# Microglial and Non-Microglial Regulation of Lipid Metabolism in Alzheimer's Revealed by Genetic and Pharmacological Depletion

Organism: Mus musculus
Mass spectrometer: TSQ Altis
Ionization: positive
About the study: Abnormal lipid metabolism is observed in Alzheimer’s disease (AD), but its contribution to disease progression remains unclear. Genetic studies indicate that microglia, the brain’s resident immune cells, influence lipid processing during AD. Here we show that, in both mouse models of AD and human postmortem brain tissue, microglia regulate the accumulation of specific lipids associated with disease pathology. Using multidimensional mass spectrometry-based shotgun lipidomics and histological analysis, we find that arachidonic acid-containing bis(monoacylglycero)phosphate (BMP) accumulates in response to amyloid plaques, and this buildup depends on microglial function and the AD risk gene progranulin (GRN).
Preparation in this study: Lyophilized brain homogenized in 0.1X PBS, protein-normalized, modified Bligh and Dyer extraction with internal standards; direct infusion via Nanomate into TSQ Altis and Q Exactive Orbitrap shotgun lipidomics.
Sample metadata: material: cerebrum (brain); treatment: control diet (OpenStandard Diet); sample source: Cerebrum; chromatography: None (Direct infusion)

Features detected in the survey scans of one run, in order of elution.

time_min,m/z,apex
0.87,537.9,1.6e4
0.87,543.7,1.6e4
0.89,820.4,5.1e4
0.89,755.9,4.3e4
0.89,545.5,3.9e4
0.89,512.5,2.9e4
0.89,525.8,2.5e4
0.89,507.2,2.3e4
0.89,638.9,2.2e4
0.89,533.3,2.0e4
0.89,532.2,2.0e4
0.89,582.3,1.9e4
0.89,924.7,1.5e4
0.89,909.5,1.3e4
0.90,687.9,4.7e4
0.90,803.0,3.6e4
0.90,542.0,3.1e4
0.90,670.6,2.9e4
0.90,638.3,2.6e4
0.90,584.3,2.6e4
0.90,867.9,2.2e4
0.90,692.0,2.2e4
0.90,538.7,1.8e4
0.90,966.6,1.8e4
0.90,887.3,1.7e4
0.90,552.3,1.5e4
0.90,662.0,1.5e4
0.90,500.4,1.4e4
0.90,950.0,1.3e4
0.90,904.8,1.2e4
0.90,610.7,1.2e4
0.90,999.5,9.9e3
0.92,683.4,4.0e4
0.92,526.6,2.1e4
0.92,685.0,2.1e4
0.92,598.2,2.1e4
0.92,559.8,1.9e4
0.92,988.9,1.2e4
0.92,522.5,9.5e3
0.94,656.4,3.7e4
